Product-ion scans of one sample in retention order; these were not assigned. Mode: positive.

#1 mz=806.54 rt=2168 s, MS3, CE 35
**weak (<15%)** 588.858 / 680.196 / 688.040 / 740.100 / 741.654 / 785.536
**medium (15-50%)** 397.369 / 421.386 / 548.899 / 581.813 / 599.168 / 610.617 / 614.706 / 622.941 / 627.240 / 632.465 / 633.165 / 636.684 / 642.385 / 647.899 / 671.859 / 674.515 / 686.073 / 708.597 / 733.458 / 742.523 / 759.672 / 769.062 / 772.887 / 778.806 / 786.749 / 790.712 / 795.775
**strong (>50%)** 638.610 / 640.965 / 797.264

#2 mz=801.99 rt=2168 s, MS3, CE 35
**weak (<15%)** 605.377
**medium (15-50%)** 618.494 / 642.261 / 643.008 / 791.255
**strong (>50%)** 614.290 / 702.200 / 773.727

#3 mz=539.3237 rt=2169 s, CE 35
**weak (<15%)** 190.995 / 247.216 / 346.181 / 482.280 / 496.489 / 498.577 / 507.253 / 511.661 / 517.938 / 525.189 / 529.036 / 530.014
**medium (15-50%)** 204.154 / 248.138 / 275.163 / 360.307 / 375.413 / 393.444 / 465.408 / 521.380 / 522.475
**strong (>50%)** 319.273

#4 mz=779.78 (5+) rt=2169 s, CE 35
**weak (<15%)** 713.540 / 728.732 / 733.739 / 742.797 / 745.992 / 746.782 / 751.243 / 752.146 / 754.523 / 757.684 / 762.446 / 764.901 / 766.080 / 767.270 / 830.847 / 887.231 / 891.417 / 914.863 / 936.882 / 947.542 / 1918.106 / 1958.011 / 1970.382 / 1974.865 / 1979.538 / 1985.770 / 1994.424
**medium (15-50%)** 735.427 / 739.141 / 758.369 / 952.115 / 1983.142 / 1989.682
**strong (>50%)** 761.703 / 919.197 / 923.708

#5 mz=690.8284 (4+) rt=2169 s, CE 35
**weak (<15%)** 653.499 / 660.129 / 660.812 / 666.364 / 672.614 / 675.824 / 677.726 / 815.649 / 820.790 / 821.525 / 824.984 / 848.028 / 859.981 / 873.890 / 879.921 / 889.607 / 1807.009 / 1901.528 / 1939.598 / 1944.393 / 1980.480 / 1981.809 / 1987.162
**medium (15-50%)** 664.896 / 679.904 / 853.802 / 883.054 / 886.908 / 892.120 / 1927.855 / 1997.730
**strong (>50%)** 657.940 / 886.139 / 888.828 / 1946.455 / 1979.178

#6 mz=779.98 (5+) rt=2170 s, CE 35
**weak (<15%)** 725.371 / 735.830 / 743.062 / 752.977 / 755.733 / 760.346 / 762.579 / 763.309 / 764.214 / 765.113 / 766.162 / 767.602 / 826.463 / 838.051 / 859.143 / 886.960 / 891.338 / 919.936 / 943.027 / 947.547 / 1834.057 / 1875.215 / 1910.910 / 1917.032 / 1975.138 / 1976.478 / 1981.869 / 1992.258 / 1993.045
**medium (15-50%)** 739.346 / 758.124 / 952.187 / 1985.799
**strong (>50%)** 761.811 / 919.245 / 923.794

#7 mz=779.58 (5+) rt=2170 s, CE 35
**weak (<15%)** 703.756 / 731.923 / 735.535 / 738.016 / 746.971 / 749.444 / 753.858 / 758.424 / 762.527 / 765.428 / 766.424 / 767.219 / 768.284 / 836.275 / 892.654 / 914.458 / 925.474 / 947.478 / 952.019 / 1932.374 / 1949.017 / 1955.622 / 1978.673 / 1987.308 / 1990.577
**medium (15-50%)** 739.224 / 746.068 / 764.496 / 919.032 / 923.515 / 1883.069 / 1922.868 / 1963.590
**strong (>50%)** 761.484 / 1957.289 / 1964.407

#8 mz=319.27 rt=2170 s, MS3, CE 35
**weak (<15%)** 155.170 / 191.111
**strong (>50%)** 248.174

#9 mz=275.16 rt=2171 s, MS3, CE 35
**strong (>50%)** 204.128

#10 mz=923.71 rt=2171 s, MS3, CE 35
**weak (<15%)** 420.277 / 579.913 / 607.793 / 758.518 / 785.216 / 791.988 / 839.356 / 863.165 / 870.504 / 882.720 / 885.299
**medium (15-50%)** 757.304 / 813.881 / 834.199 / 858.724 / 880.244 / 890.359 / 894.561 / 895.199
**strong (>50%)** 838.503

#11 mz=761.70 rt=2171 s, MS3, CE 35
**weak (<15%)** 535.008 / 622.414 / 685.459 / 705.874 / 728.825 / 730.006 / 732.437 / 733.502 / 739.459 / 742.640 / 743.728
**medium (15-50%)** 736.903
**strong (>50%)** 735.579

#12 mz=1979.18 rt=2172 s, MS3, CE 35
**weak (<15%)** 1837.612 / 1847.662 / 1900.929 / 1903.832 / 1908.251 / 1921.624 / 1925.701 / 1936.969 / 1940.659 / 1943.431 / 1949.236 / 1949.966 / 1954.175 / 1963.314 / 1969.058 / 1975.056
**medium (15-50%)** 1956.982 / 1972.103
**strong (>50%)** 1920.613

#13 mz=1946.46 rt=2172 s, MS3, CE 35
**weak (<15%)** 826.421 / 1362.443 / 1606.494 / 1763.598 / 1769.815 / 1771.092 / 1790.211 / 1797.915 / 1819.063 / 1840.132 / 1858.689 / 1860.281 / 1880.373 / 1891.234 / 1910.895 / 1929.361 / 1930.623 / 1931.606 / 1940.005 / 1942.975
**medium (15-50%)** 1758.841 / 1874.083 / 1882.543 / 1902.811 / 1906.288 / 1909.571 / 1935.050 / 1936.606
**strong (>50%)** 1916.283

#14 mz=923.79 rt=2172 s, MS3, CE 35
**weak (<15%)** 551.021 / 787.619 / 829.476 / 890.298
**medium (15-50%)** 882.906
**strong (>50%)** 833.928 / 838.297 / 863.444 / 894.715 / 908.025 / 910.523

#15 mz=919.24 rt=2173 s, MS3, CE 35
**weak (<15%)** 342.172 / 453.214 / 510.225 / 557.742 / 623.397 / 629.023 / 834.356 / 887.910 / 894.756 / 907.305 / 908.093
**medium (15-50%)** 679.859 / 774.302 / 825.441 / 830.106 / 854.560 / 886.174 / 890.928 / 906.164
**strong (>50%)** 814.002 / 838.639 / 857.286

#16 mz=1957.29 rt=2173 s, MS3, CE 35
**weak (<15%)** 1740.010 / 1777.645 / 1824.415 / 1843.135 / 1862.871 / 1894.651 / 1903.664 / 1925.202 / 1934.634 / 1935.575 / 1941.196 / 1947.594
**medium (15-50%)** 1918.148 / 1929.056 / 1931.076 / 1937.790
**strong (>50%)** 1946.950

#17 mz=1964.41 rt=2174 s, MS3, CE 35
**weak (<15%)** 1557.235 / 1839.653 / 1842.732 / 1852.336 / 1876.137 / 1889.680 / 1893.554 / 1901.089 / 1904.345 / 1912.053 / 1915.170 / 1926.832 / 1935.688 / 1936.486 / 1939.748 / 1941.666
**medium (15-50%)** 1848.880 / 1902.325
**strong (>50%)** 1962.820

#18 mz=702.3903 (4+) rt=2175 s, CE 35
**weak (<15%)** 357.268 / 492.921 / 684.519 / 781.912 / 782.557 / 811.543 / 843.560 / 850.039 / 869.632 / 881.848 / 884.844 / 909.853 / 912.365 / 982.770 / 1885.983 / 1952.249 / 1967.094 / 1974.188 / 1975.724 / 1994.487
**medium (15-50%)** 817.704 / 1990.940
**strong (>50%)** 887.813

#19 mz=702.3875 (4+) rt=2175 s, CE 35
**weak (<15%)** 357.240 / 492.714 / 493.492 / 655.426 / 656.148 / 782.056 / 812.092 / 817.406 / 843.538 / 850.126 / 884.715 / 912.195 / 982.845 / 1039.496 / 1931.579 / 1968.321 / 1990.399 / 1992.835 / 1999.592
**medium (15-50%)** 818.062
**strong (>50%)** 887.896

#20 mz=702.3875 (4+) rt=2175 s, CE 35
**weak (<15%)** 357.336 / 492.827 / 671.106 / 682.116 / 684.191 / 689.868 / 691.501 / 693.373 / 782.033 / 804.721 / 811.979 / 843.641 / 881.637 / 884.678 / 909.827 / 912.020 / 982.789 / 1039.617 / 1742.413 / 1825.452 / 1902.910 / 1905.175 / 1908.455 / 1922.615 / 1932.637 / 1953.456 / 1956.383 / 1990.156 / 1993.191 / 1995.622
**medium (15-50%)** 817.647 / 1943.983 / 1964.907 / 1970.588 / 1988.990
**strong (>50%)** 887.709

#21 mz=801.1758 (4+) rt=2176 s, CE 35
**weak (<15%)** 476.441 / 503.350 / 714.215 / 715.065 / 747.301 / 763.693 / 966.276 / 1054.877 / 1928.654 / 1978.746 / 1999.954
**medium (15-50%)** 613.855 / 774.577 / 780.288 / 783.022 / 786.845 / 788.890 / 789.786 / 919.591 / 973.779 / 989.916 / 1018.401 / 1099.009 / 1912.959 / 1935.608 / 1965.789 / 1972.025 / 1980.261 / 1987.760 / 1993.252
**strong (>50%)** 779.199 / 787.742 / 925.758 / 995.779 / 1867.361 / 1941.653

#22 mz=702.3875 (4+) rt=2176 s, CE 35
**weak (<15%)** 357.232 / 492.950 / 655.632 / 782.326 / 811.871 / 818.564 / 843.589 / 881.992 / 884.767 / 885.502 / 887.441 / 909.478 / 911.907 / 912.784 / 983.140 / 1039.567 / 1939.826 / 1952.589 / 1958.544 / 1970.319
**medium (15-50%)** 817.775
**strong (>50%)** 888.145

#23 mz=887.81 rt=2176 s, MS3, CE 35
**weak (<15%)** 471.041 / 625.630 / 706.650 / 730.422 / 732.513 / 757.360 / 784.466 / 785.943 / 795.544 / 801.061 / 802.888 / 812.611 / 814.907 / 822.184 / 825.211 / 830.904 / 834.725 / 838.464 / 841.657 / 848.730 / 864.662 / 867.711 / 870.983 / 872.396
**medium (15-50%)** 782.036 / 816.097 / 816.755 / 840.685 / 843.855 / 849.758 / 854.853 / 864.045 / 869.836 / 875.896
**strong (>50%)** 811.657 / 821.218

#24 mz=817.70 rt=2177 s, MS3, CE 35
**weak (<15%)** 261.049 / 520.222 / 526.887 / 530.268 / 609.449 / 632.743 / 642.310 / 673.103 / 685.514 / 692.156 / 694.379 / 698.060 / 707.581 / 712.477 / 727.566 / 730.276 / 733.438 / 736.407 / 740.583 / 744.125 / 747.147 / 751.218 / 757.337 / 761.229 / 766.516 / 770.653 / 774.666 / 779.989 / 795.960 / 800.138 / 808.723
**medium (15-50%)** 722.248 / 745.280 / 792.063 / 804.723
**strong (>50%)** 706.545

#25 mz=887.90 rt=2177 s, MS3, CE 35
**weak (<15%)** 642.408 / 684.688 / 699.603 / 723.156 / 762.173 / 769.973 / 782.022 / 782.645 / 792.314 / 801.642 / 804.280 / 805.772 / 810.471 / 822.699 / 830.841 / 833.558 / 837.951 / 844.531 / 850.658 / 852.574 / 854.674 / 855.352 / 856.144 / 861.469 / 862.273 / 867.021 / 869.823 / 872.685 / 875.180 / 876.200
**medium (15-50%)** 814.932 / 816.551 / 821.055 / 843.671 / 849.944
**strong (>50%)** 811.701

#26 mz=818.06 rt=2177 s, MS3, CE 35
**weak (<15%)** 371.175 / 414.436 / 434.426 / 476.042 / 511.590 / 550.234 / 557.380 / 583.673 / 594.162 / 611.525 / 630.774 / 647.936 / 657.053 / 686.098 / 695.618 / 735.944 / 741.492 / 745.293 / 749.242 / 761.402 / 764.141 / 780.260 / 784.760 / 792.530 / 796.098 / 802.100 / 806.394
**medium (15-50%)** 751.064 / 752.255 / 778.426 / 788.665 / 802.938 / 808.569
**strong (>50%)** 706.626 / 731.128 / 804.635

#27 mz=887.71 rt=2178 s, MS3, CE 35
**weak (<15%)** 524.281 / 608.243 / 654.237 / 697.484 / 706.501 / 734.220 / 739.684 / 746.535 / 752.464 / 757.502 / 767.938 / 789.102 / 801.248 / 803.222 / 805.017 / 805.893 / 809.853 / 812.676 / 816.164 / 816.859 / 822.189 / 823.431 / 831.293 / 838.330 / 840.793 / 841.785 / 844.392 / 854.673 / 862.588 / 870.549 / 872.036 / 875.620
**medium (15-50%)** 815.144 / 820.951 / 843.599
**strong (>50%)** 811.581

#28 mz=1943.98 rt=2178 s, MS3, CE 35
**weak (<15%)** 1045.138 / 1473.012 / 1617.176 / 1671.285 / 1812.572 / 1819.954 / 1825.810 / 1839.704 / 1846.981 / 1864.665 / 1867.650 / 1877.783 / 1879.258 / 1888.908 / 1894.975 / 1897.703 / 1904.605 / 1906.377 / 1908.527 / 1919.498 / 1920.851 / 1922.169 / 1934.692 / 1936.549 / 1938.868
**medium (15-50%)** 1783.431 / 1827.646 / 1830.605 / 1836.523 / 1838.470 / 1911.395 / 1917.907 / 1927.399 / 1931.702
**strong (>50%)** 1851.210 / 1889.898

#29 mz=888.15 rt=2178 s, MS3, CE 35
**weak (<15%)** 486.421 / 642.798 / 726.645 / 730.400 / 733.065 / 736.410 / 750.143 / 768.640 / 773.943 / 781.782 / 789.630 / 802.867 / 805.266 / 806.197 / 815.073 / 815.760 / 816.851 / 817.645 / 822.412 / 831.261 / 838.568 / 839.766 / 848.605 / 855.438 / 857.005 / 860.247 / 861.278 / 862.419 / 864.293
**medium (15-50%)** 812.480 / 843.490 / 844.438 / 850.449 / 854.484
**strong (>50%)** 811.723 / 821.161

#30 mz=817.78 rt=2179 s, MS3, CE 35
**weak (<15%)** 412.315 / 454.081 / 485.319 / 509.660 / 544.977 / 562.712 / 568.544 / 593.951 / 642.551 / 657.450 / 727.984 / 730.597 / 746.432 / 750.223 / 752.547 / 757.538 / 758.561 / 778.908 / 791.659 / 795.460 / 800.640
**medium (15-50%)** 697.549 / 708.879 / 731.288 / 735.493 / 740.105 / 744.884 / 761.074 / 765.680 / 767.789 / 768.448 / 802.710 / 804.648 / 805.695
**strong (>50%)** 706.659 / 751.384

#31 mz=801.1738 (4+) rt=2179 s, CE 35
**weak (<15%)** 613.905 / 754.322 / 767.046 / 826.884 / 913.810 / 955.586 / 973.971 / 1099.660 / 1909.971 / 1934.823 / 1960.772
**medium (15-50%)** 575.567 / 714.475 / 735.205 / 765.659 / 774.682 / 775.687 / 781.551 / 782.946 / 783.618 / 787.289 / 790.070 / 919.654 / 925.600 / 944.151 / 983.397 / 989.762 / 995.661 / 1018.091 / 1809.413 / 1939.601 / 1957.821 / 1992.018
**strong (>50%)** 779.121 / 780.371 / 787.994

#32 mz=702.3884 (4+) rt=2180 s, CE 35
**weak (<15%)** 357.359 / 492.959 / 655.528 / 781.893 / 782.575 / 811.725 / 818.390 / 843.558 / 882.294 / 884.712 / 887.155 / 912.379 / 982.787 / 1943.837 / 1950.812
**medium (15-50%)** 817.732
**strong (>50%)** 887.896

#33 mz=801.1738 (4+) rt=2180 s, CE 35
**weak (<15%)** 494.400 / 614.074 / 658.549 / 714.507 / 746.719 / 756.400 / 758.267 / 765.255 / 767.184 / 769.846 / 772.304 / 789.809 / 944.255 / 973.731 / 983.820 / 1008.231 / 1038.213 / 1099.222 / 1824.036 / 1913.295 / 1927.715 / 1984.266
**medium (15-50%)** 774.631 / 775.978 / 779.158 / 783.483 / 919.828 / 925.722 / 989.700 / 995.926 / 1018.346 / 1952.010 / 1991.555 / 1999.211
**strong (>50%)** 780.290 / 787.889

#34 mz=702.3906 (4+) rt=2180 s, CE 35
**weak (<15%)** 520.604 / 683.364 / 691.177 / 734.849 / 774.082 / 804.877 / 806.088 / 811.648 / 814.209 / 818.215 / 849.823 / 884.518 / 885.142 / 912.387 / 982.919 / 1039.596 / 1874.608 / 1897.277 / 1916.749 / 1921.228 / 1933.227 / 1940.068 / 1943.589 / 1946.454 / 1952.236 / 1954.608 / 1963.338 / 1966.850 / 1979.023 / 1997.757
**medium (15-50%)** 817.602 / 1967.797 / 1982.041 / 1985.955
**strong (>50%)** 887.833 / 1955.256

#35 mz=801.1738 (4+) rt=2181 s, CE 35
**weak (<15%)** 613.888 / 692.719 / 720.270 / 727.929 / 767.065 / 767.896 / 772.012 / 778.959 / 784.200 / 788.883 / 789.767 / 883.173 / 920.076 / 989.476 / 1028.961 / 1977.132
**medium (15-50%)** 619.485 / 714.373 / 755.726 / 772.937 / 774.553 / 779.864 / 781.479 / 785.847 / 786.911 / 787.830 / 925.548 / 1018.234 / 1929.210 / 1952.913 / 1959.078 / 1990.225
**strong (>50%)** 1855.687 / 1948.690 / 1969.216 / 1985.626

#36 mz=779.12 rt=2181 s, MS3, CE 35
**medium (15-50%)** 661.494
**strong (>50%)** 629.920 / 665.820

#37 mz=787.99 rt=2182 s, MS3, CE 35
**weak (<15%)** 209.807 / 349.700 / 614.588 / 632.316
**medium (15-50%)** 476.512 / 516.156 / 574.606 / 596.594 / 613.491 / 738.812 / 770.205
**strong (>50%)** 766.933 / 774.557

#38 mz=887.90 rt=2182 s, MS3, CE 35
**weak (<15%)** 366.900 / 545.953 / 565.543 / 567.194 / 634.736 / 699.038 / 720.476 / 744.725 / 802.443 / 823.613 / 829.354 / 840.947 / 844.302 / 870.734
**medium (15-50%)** 505.581 / 578.514 / 631.637 / 728.972 / 730.701 / 782.964 / 795.875 / 817.084 / 822.378 / 825.319 / 831.066 / 837.373 / 839.067 / 841.834 / 843.577 / 845.509 / 855.366 / 861.891 / 862.873
**strong (>50%)** 811.530 / 812.202 / 821.181

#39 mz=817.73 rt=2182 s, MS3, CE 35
**weak (<15%)** 284.133 / 285.451 / 381.205 / 520.380 / 584.170 / 619.029 / 623.979 / 631.553 / 642.613 / 643.470 / 688.895 / 707.547 / 725.445 / 729.535 / 752.472 / 758.856 / 760.056 / 767.957 / 789.358 / 800.127 / 806.594 / 807.880
**medium (15-50%)** 355.771 / 673.861 / 744.763 / 751.197 / 784.462 / 794.476 / 804.597
**strong (>50%)** 706.653

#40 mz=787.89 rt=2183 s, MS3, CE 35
**weak (<15%)** 753.110 / 762.985 / 770.863
**medium (15-50%)** 524.540 / 528.295 / 614.011 / 658.488 / 744.707 / 766.918 / 771.536
**strong (>50%)** 539.393 / 557.965 / 665.087 / 750.372 / 752.246 / 774.073 / 774.867

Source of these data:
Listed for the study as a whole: food metagenome, blank sample
Acquired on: LTQ-FT (Thermo Fisher Scientific)
Sample: organism: food metagenome; food: Bread
Title: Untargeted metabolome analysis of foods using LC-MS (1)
